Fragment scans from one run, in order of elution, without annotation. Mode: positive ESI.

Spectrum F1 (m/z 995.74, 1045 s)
840.609:23|841.596:47|862.580:29|863.632:36|867.607:25|893.659:24|907.739:29|908.589:81|909.606:21|924.571:26|966.553:100|967.592:23|976.573:70|977.604:17

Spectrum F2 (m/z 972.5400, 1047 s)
498.149:7|499.178:6|593.127:16|594.238:12|650.490:6|651.510:8|668.369:11|669.315:11|840.564:8|844.465:10|858.368:10|927.407:14|953.555:100|954.637:43

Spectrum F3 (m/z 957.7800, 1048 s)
298.943:7|507.417:9|611.433:9|691.336:13|742.364:6|748.470:6|787.406:11|804.373:15|808.653:11|826.676:23|829.239:11|830.514:7|929.562:14|939.591:100

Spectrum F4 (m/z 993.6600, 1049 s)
655.476:20|839.585:52|860.536:25|861.552:41|865.565:29|891.573:28|906.567:99|907.583:32|922.606:26|948.679:20|964.599:100|965.646:32|974.542:71|975.621:24

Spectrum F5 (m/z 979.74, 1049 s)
597.503:30|663.448:50|664.422:95|665.450:50|680.507:24|749.515:29|750.514:100|751.559:74|892.686:38|893.571:33|950.608:41|951.644:46|960.591:56|961.571:57

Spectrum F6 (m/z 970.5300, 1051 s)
497.211:9|592.248:30|593.251:8|649.483:10|667.318:18|668.397:6|753.332:7|799.310:6|842.349:15|843.460:7|925.425:12|926.520:8|951.590:100|952.582:71

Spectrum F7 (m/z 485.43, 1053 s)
334.257:6|372.099:6|387.239:8|388.143:13|400.242:12|400.939:27|404.727:14|414.852:100|429.267:9|431.322:6|444.344:10|462.508:11|467.224:8|469.299:6

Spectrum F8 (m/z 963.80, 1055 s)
626.512:24|765.551:24|810.577:55|831.800:34|832.610:50|833.640:23|877.572:100|878.544:44|893.564:36|906.584:52|907.608:24|935.565:75|936.596:38|945.548:39

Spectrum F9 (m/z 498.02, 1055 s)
340.092:8|340.824:3|348.120:11|383.459:100|384.448:9|420.961:10|425.962:6|431.665:21|432.418:11|440.499:13|462.551:8|483.508:3|488.301:22|488.954:21

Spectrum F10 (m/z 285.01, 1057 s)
88.031:59|120.975:14|177.095:38|186.947:14|225.071:15|229.071:18|235.050:14|241.284:22|243.258:41|253.029:35|267.310:100|270.151:26|270.841:83|276.109:14

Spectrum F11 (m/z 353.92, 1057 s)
138.972:13|190.926:10|214.198:21|224.211:11|280.343:14|283.280:23|299.342:23|312.891:11|320.967:21|331.778:13|335.079:13|336.270:20|339.413:15|344.391:100

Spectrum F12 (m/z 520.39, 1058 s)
308.173:14|324.232:4|380.170:100|381.250:8|430.292:2|448.243:40|449.297:5|502.314:26|503.286:3

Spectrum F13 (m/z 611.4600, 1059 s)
494.426:3|537.355:25|538.427:26|539.367:8|549.323:2|551.456:6|565.366:22|567.323:100|568.426:29|579.278:4|593.319:3

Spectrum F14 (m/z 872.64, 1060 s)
542.069:43|600.144:100|644.736:32|718.204:23|736.189:76|748.475:22|784.716:31|801.656:24|806.473:31|832.777:33|845.884:22|853.824:38|854.718:42|859.885:48

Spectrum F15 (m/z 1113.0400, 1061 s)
441.481:28|457.297:36|616.178:65|629.164:36|644.011:44|967.299:27|976.120:53|992.694:70|998.407:100|1006.680:30|1055.662:52|1087.299:44|1092.585:72|1094.606:75

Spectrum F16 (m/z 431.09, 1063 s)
158.886:100|316.282:36|349.286:8|371.423:24|386.991:21|389.005:7|395.395:9|399.133:11|402.355:17|403.390:23|413.201:94|415.221:13|416.381:49|417.469:23

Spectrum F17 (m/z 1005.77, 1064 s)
668.486:28|852.578:69|853.569:32|862.643:25|873.514:25|874.521:57|875.594:27|919.556:94|920.567:48|935.561:38|977.587:100|978.680:55|987.575:66|988.603:35

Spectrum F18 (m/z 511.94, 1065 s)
376.228:79|397.699:24|398.389:31|411.823:21|437.160:21|440.826:20|445.680:50|446.398:88|449.069:17|454.506:25|498.242:31|500.557:18|502.181:100|503.288:86

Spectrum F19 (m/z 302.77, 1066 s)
167.055:16|182.057:27|186.982:10|197.015:6|201.167:12|206.936:10|215.150:12|230.035:7|233.280:10|241.245:15|243.223:7|247.060:7|267.232:19|285.214:100

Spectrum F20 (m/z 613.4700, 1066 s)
537.523:4|538.574:7|539.417:25|540.341:22|541.298:3|552.871:2|553.478:5|567.290:32|568.558:15|569.437:100|570.373:15|581.375:4|595.454:4

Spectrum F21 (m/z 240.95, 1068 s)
94.990:22|121.000:12|126.835:11|132.935:23|154.928:8|170.908:29|180.877:14|185.058:55|187.024:34|194.939:15|198.062:11|210.996:12|212.125:12|223.097:100

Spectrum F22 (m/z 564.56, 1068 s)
322.218:3|324.313:5|336.179:3|378.143:3|380.224:7|396.215:15|408.198:100|409.306:18|492.270:40|493.421:12|533.437:9|546.320:29|547.403:8|550.495:4

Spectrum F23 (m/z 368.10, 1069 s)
170.083:16|202.832:16|238.266:52|268.080:29|281.268:40|291.898:15|323.003:21|325.911:35|327.171:20|332.273:33|336.328:21|341.659:50|350.216:100|354.377:14

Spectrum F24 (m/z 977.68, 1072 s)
548.412:11|607.456:91|608.508:28|663.416:19|675.378:10|689.500:22|749.599:17|761.497:11|766.488:31|850.459:100|851.516:33|891.544:21|949.554:14|959.556:17

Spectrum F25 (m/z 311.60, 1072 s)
142.973:10|162.163:11|237.229:14|242.762:18|251.241:9|254.938:12|256.950:12|267.268:13|275.293:25|279.179:26|280.235:10|283.320:13|293.132:100|294.265:12

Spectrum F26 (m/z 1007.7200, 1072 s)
853.606:54|854.579:17|865.587:21|874.741:29|875.637:33|879.570:21|905.666:16|920.571:86|921.634:29|936.749:18|978.575:100|979.593:33|988.549:65|989.647:20

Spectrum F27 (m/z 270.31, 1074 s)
91.889:12|104.849:100|145.992:9|155.996:13|181.907:11|186.232:13|196.105:13|200.003:17|205.877:24|211.192:29|212.163:13|252.275:65|256.313:15|262.969:29

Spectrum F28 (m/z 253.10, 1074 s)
109.021:5|123.057:5|126.874:13|134.941:5|146.990:3|155.091:8|174.825:5|179.143:9|182.881:3|195.143:26|211.207:5|217.131:36|225.241:96|235.222:100

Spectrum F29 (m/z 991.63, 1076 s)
654.514:37|749.528:36|838.578:58|859.675:32|860.558:47|864.423:46|890.531:31|905.603:100|906.547:50|921.547:30|963.625:94|964.625:51|973.568:75|974.548:34

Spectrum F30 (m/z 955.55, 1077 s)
281.147:2|497.346:3|505.263:2|649.557:10|658.408:6|667.442:14|689.228:5|785.430:7|824.611:4|827.750:2|828.482:22|842.309:9|937.070:14|937.697:100

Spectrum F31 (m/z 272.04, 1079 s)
98.055:9|100.037:33|102.084:10|104.024:9|146.960:13|150.969:10|212.055:30|221.933:7|226.199:4|254.281:100|256.961:16

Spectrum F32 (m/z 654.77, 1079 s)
412.421:31|518.413:19|519.292:20|523.459:56|524.445:18|542.561:22|568.448:42|595.491:59|596.439:19|611.665:27|622.424:19|623.169:57|636.789:100|637.656:16

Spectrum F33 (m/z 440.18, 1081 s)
212.178:5|332.005:6|339.204:5|342.212:5|344.284:7|353.883:8|362.986:5|369.312:4|397.352:14|412.242:13|422.200:100|425.403:8|426.306:16|432.440:5

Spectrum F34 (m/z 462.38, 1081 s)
180.074:3|194.076:11|294.169:68|295.153:4|330.270:4|344.176:28|345.314:3|348.179:12|362.237:32|444.262:100|445.284:10

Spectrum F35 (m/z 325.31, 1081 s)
94.930:11|188.938:24|191.061:16|223.184:14|237.233:16|255.026:41|264.744:33|268.294:13|281.320:14|283.199:15|289.352:25|307.202:100|310.032:17|315.789:20

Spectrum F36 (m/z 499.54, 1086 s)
333.331:12|359.157:12|363.312:50|372.403:23|385.210:41|408.280:12|439.029:100|440.117:21|441.753:16|467.352:34|480.762:27|481.465:23|482.331:19|485.317:16

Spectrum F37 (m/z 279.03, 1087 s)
133.056:3|138.916:5|147.027:3|148.962:100|171.103:3|175.218:4|179.060:3|191.189:5|206.260:10|207.030:4|233.234:10|243.247:7|255.791:6|260.758:32

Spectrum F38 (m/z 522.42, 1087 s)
184.122:5|282.157:20|283.167:3|354.175:100|355.250:13|450.287:38|451.416:7|504.259:25|505.382:5

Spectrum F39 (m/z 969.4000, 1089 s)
469.139:4|497.241:6|501.341:3|592.250:20|649.584:6|667.308:8|672.271:3|753.308:5|799.469:6|828.219:4|838.517:3|842.234:12|925.541:10|951.617:100

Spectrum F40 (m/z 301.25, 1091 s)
118.898:6|165.094:7|179.137:7|189.072:8|209.236:6|227.219:18|240.183:21|241.154:16|245.205:23|255.230:9|259.166:9|265.201:15|269.308:6|283.215:100

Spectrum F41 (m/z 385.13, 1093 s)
159.995:11|249.184:4|324.658:13|325.311:100|349.201:13|352.404:3|366.939:4

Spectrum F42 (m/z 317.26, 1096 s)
106.107:100|107.037:21|181.103:17|201.140:13|214.956:29|217.077:18|218.869:13|243.011:17|255.182:47|256.280:57|267.225:14|274.920:14|289.214:35|299.244:36

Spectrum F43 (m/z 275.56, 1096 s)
104.974:26|119.120:44|133.101:45|145.109:42|147.077:33|157.072:33|159.145:100|169.199:23|171.146:21|173.100:73|197.041:44|229.205:47|239.114:50|257.104:94

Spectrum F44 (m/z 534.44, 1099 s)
308.170:16|324.213:5|380.232:100|381.254:12|394.358:3|444.370:2|462.280:41|463.310:7|516.358:29|517.446:6

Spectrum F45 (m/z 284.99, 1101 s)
87.944:100|102.098:23|121.105:20|160.907:12|173.074:11|175.131:14|177.116:34|229.178:15|235.144:27|240.251:39|252.996:33|257.190:12|267.038:89|271.013:65

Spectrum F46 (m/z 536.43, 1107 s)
296.237:14|309.135:13|310.132:10|366.150:20|367.178:42|368.211:68|380.237:23|381.214:58|382.215:81|463.236:20|464.293:100|465.375:11|518.299:89|519.310:12

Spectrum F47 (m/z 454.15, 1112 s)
264.169:16|268.321:36|274.092:48|326.767:14|366.327:33|372.369:27|398.139:24|422.093:30|435.343:14|435.994:67|437.423:100|438.132:21|439.320:28|440.327:14

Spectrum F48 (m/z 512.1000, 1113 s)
280.346:9|294.190:11|302.300:8|307.088:4|322.152:5|329.323:8|365.163:12|393.126:6|421.892:3|455.324:7|494.204:100|494.903:6|496.283:6|510.395:6

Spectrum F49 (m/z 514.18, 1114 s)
249.960:11|274.950:5|278.286:27|282.011:14|302.186:6|309.182:9|310.161:100|400.226:8|428.207:8|480.856:25|481.469:34|485.145:9|495.333:98|496.283:7

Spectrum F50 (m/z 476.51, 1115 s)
194.140:15|252.197:2|308.161:71|309.282:8|344.228:44|345.240:6|362.197:47|363.295:6|458.329:100|459.284:17

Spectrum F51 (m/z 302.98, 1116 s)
121.992:7|159.118:12|161.116:6|173.136:6|175.129:14|186.995:7|213.205:9|215.119:8|217.202:9|231.075:15|243.200:7|247.262:7|257.304:7|285.198:100

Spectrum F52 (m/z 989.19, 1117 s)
366.254:7|517.766:10|534.361:69|535.340:100|649.304:8|820.262:10|856.329:23|874.377:25|875.432:20|915.663:9|916.343:45|917.401:27|970.660:22|971.457:14

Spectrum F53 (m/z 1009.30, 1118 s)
383.354:3|384.203:8|484.232:25|556.155:100|569.407:3|607.065:6|822.250:4|827.665:3|853.675:3|881.256:3|918.126:3|936.507:15|937.519:7|991.681:5

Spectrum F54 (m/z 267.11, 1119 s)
109.047:4|183.157:5|185.113:4|197.194:19|197.945:6|206.920:5|211.173:7|217.166:14|225.124:5|235.240:100|239.158:17|239.968:4|249.275:6|255.207:6

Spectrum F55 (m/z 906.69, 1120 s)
462.976:3|498.265:19|556.180:3|563.334:3|593.686:3|633.907:100|634.529:12|770.003:46|770.806:10|810.652:6|849.121:3|879.708:3|887.491:11|888.411:10

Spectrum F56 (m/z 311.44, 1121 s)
111.068:43|121.045:78|133.838:64|158.987:23|177.178:29|203.945:41|213.237:24|216.186:30|240.091:31|270.255:28|275.219:100|279.343:36|292.892:29|294.216:25

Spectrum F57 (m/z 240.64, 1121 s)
95.021:17|145.157:5|164.204:5|185.154:20|191.112:14|194.056:6|197.927:11|198.921:7|212.175:6|213.205:6|222.866:100|223.827:12|226.266:12|231.273:6

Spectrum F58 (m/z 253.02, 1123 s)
99.058:6|109.002:4|110.952:8|127.116:3|155.072:6|159.198:4|181.054:5|195.049:10|196.916:6|206.088:3|217.170:26|225.039:54|235.223:100|236.272:3

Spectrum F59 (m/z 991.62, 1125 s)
607.283:21|654.424:30|749.551:35|838.576:55|860.543:37|864.553:60|890.575:31|905.415:100|906.503:55|921.548:27|963.634:95|964.690:45|973.530:67|974.578:34

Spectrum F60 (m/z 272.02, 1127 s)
99.945:100|131.912:6|146.078:15|148.057:12|170.844:9|177.033:12|184.203:11|212.122:36|215.155:44|236.165:16|238.210:12|240.206:7|254.289:59|264.308:15

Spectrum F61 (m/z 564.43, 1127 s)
306.107:9|322.125:30|323.185:3|324.181:13|366.047:4|378.169:21|396.183:100|397.219:13|474.309:7|475.375:4|492.297:58|493.393:13|546.320:89|547.375:28

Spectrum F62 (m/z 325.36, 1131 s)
182.051:8|197.151:9|203.202:12|225.100:15|237.068:8|247.025:10|249.231:8|259.262:8|275.271:14|279.256:19|287.313:8|289.292:10|293.123:17|307.290:100

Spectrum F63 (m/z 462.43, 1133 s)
169.001:17|176.066:53|177.093:4|266.144:100|267.229:9|316.062:2|322.266:3|401.249:4|416.147:2|419.317:5|426.219:2|430.107:4|444.259:2

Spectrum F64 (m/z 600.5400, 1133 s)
301.163:7|319.185:12|373.227:29|374.406:5|391.334:9|415.173:100|416.301:19|487.294:76|488.409:18|528.280:64|529.439:8|564.296:81|565.475:16|572.348:9

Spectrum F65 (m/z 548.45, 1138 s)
308.166:21|309.335:2|324.174:4|380.212:100|381.256:14|458.286:4|476.336:52|477.352:9|530.363:37|531.369:7

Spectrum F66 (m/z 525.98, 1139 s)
237.150:21|292.205:25|292.867:45|319.937:21|321.012:89|388.145:21|389.414:35|434.248:22|434.990:93|452.330:22|453.431:23|487.419:20|507.316:100|508.421:81

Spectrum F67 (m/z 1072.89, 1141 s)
565.555:9|566.299:12|832.943:7|869.222:16|889.868:8|893.996:9|910.840:10|929.274:30|936.752:10|983.395:51|1000.227:10|1001.283:100|1015.753:9|1054.734:20

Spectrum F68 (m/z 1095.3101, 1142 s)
384.251:11|498.197:22|548.315:3|569.557:6|570.213:100

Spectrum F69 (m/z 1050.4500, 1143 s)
570.819:9|711.371:13|821.505:6|862.429:4|876.173:17|935.322:16|975.267:13|977.697:100|979.872:19

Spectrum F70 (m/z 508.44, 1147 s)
189.239:3|207.089:5|276.258:100|300.027:9|302.172:66|303.967:22|322.313:3|396.301:2|418.031:9|436.246:39|452.403:2

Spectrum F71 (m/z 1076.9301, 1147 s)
508.325:13|549.409:16|550.604:14|568.098:10|622.801:13|836.751:14|853.572:19|891.311:22|968.418:13|1005.288:33|1040.417:100|1056.949:14|1058.352:100|1059.318:20

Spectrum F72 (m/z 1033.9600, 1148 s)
436.451:4|508.365:100|580.404:8|860.396:8|1006.422:6|1015.451:24|1016.666:17

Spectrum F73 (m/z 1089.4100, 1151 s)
564.122:19|636.108:23|849.283:5|903.296:12|921.325:2|945.351:23|999.489:5|1017.246:100

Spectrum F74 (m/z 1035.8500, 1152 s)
490.098:5|508.397:20|509.400:27|510.177:63|974.660:18|1017.274:100|1018.815:10

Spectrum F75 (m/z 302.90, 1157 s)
109.150:20|116.011:46|126.964:12|158.875:12|163.008:12|175.022:20|199.103:14|202.221:14|218.158:19|227.045:12|231.175:16|247.140:22|257.166:17|285.044:100

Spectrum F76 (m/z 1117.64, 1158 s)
570.234:3|877.272:5|931.431:2|949.232:2|973.414:12|974.473:2|1045.352:100|1046.489:18

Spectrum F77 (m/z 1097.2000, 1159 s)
384.279:13|385.258:6|498.238:23|499.220:17|548.355:2|549.478:2|570.212:100|571.221:90|572.314:4

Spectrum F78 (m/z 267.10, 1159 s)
156.900:4|159.137:4|169.018:4|170.888:8|172.853:4|177.026:9|196.980:19|211.269:26|217.224:14|225.179:4|235.117:100|238.071:3|239.132:4|249.242:5

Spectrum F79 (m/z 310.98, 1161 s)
121.018:15|135.177:22|149.077:13|151.178:11|176.816:7|195.006:9|197.132:12|243.093:17|249.233:29|254.975:11|279.283:21|293.263:100|294.141:15|304.942:37

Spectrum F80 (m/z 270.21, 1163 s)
88.030:100|94.901:3|101.946:11|108.906:6|143.945:3|165.158:6|174.147:13|184.137:21|212.976:12|229.997:6|252.202:9|255.151:15

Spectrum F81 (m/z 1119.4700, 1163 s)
878.288:3|932.121:3|950.286:3|974.447:10|975.433:3|1045.705:19|1046.426:100|1047.411:30

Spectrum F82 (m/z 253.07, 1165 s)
94.953:8|108.860:6|123.163:5|127.153:7|132.994:6|137.056:20|141.094:5|163.040:13|177.033:11|180.891:7|195.121:17|211.224:9|225.192:71|235.191:100

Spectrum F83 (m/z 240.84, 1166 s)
107.990:12|109.038:6|130.008:18|133.031:8|162.826:9|182.893:15|185.020:7|187.101:4|198.247:3|199.203:11|213.022:3|223.194:100

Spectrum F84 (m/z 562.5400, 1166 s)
252.146:4|322.230:5|338.100:39|394.255:100|395.261:5|490.231:37|491.478:16|518.434:9|519.568:5|530.344:34|531.263:6|544.333:38|545.420:8|548.307:3

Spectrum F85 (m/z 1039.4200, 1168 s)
569.854:27|570.484:31|571.246:23|757.580:15|759.809:15|767.019:25|799.211:16|853.547:21|925.390:28|966.540:10|967.323:100|995.710:9|1001.332:21|1020.573:14

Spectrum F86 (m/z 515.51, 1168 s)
184.995:100|259.112:70|260.230:7|353.274:75|354.377:30|364.807:6|369.357:6|379.371:6|444.066:22|487.436:17|496.858:10|497.483:36|499.175:8|501.426:9

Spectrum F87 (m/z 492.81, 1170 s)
159.014:26|309.135:23|356.678:25|373.367:12|398.985:21|433.190:12|450.296:14|456.326:12|460.121:22|469.879:13|474.554:100|475.471:46|477.532:74|478.346:13

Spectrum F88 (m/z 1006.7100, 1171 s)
565.440:32|616.471:53|649.353:36|729.255:33|799.483:47|822.641:35|832.271:49|880.649:31|914.650:38|934.560:60|935.458:42|946.047:30|949.330:58|989.516:100

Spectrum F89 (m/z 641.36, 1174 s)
390.244:8|553.491:18|554.342:78|555.311:3|581.323:37|582.297:10|609.200:51|610.361:6|613.276:6|623.250:100|624.284:6

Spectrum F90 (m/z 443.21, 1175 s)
323.142:20|355.082:12|383.105:100|384.351:6|428.291:2

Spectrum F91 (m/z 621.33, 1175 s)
516.236:3|529.250:3|543.417:18|544.264:100|545.265:38|557.312:14|558.292:6|559.322:10|560.430:5|561.371:17|562.330:9|585.114:3|603.232:29|604.363:10

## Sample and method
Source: Okeania plumata
MS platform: LTQ Advantage Max spectrometer
Study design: Cyanobacterial samples of Okeania plumata analysed by LC-MS/MS for molecular networking on GNPS. The runs appear to be separate collections or isolates with no designed treatment comparison.
This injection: method: LTQ Advantage Max; material: cyanobacteria
Study: Cyanobacteria, Okeania plumata
Accession: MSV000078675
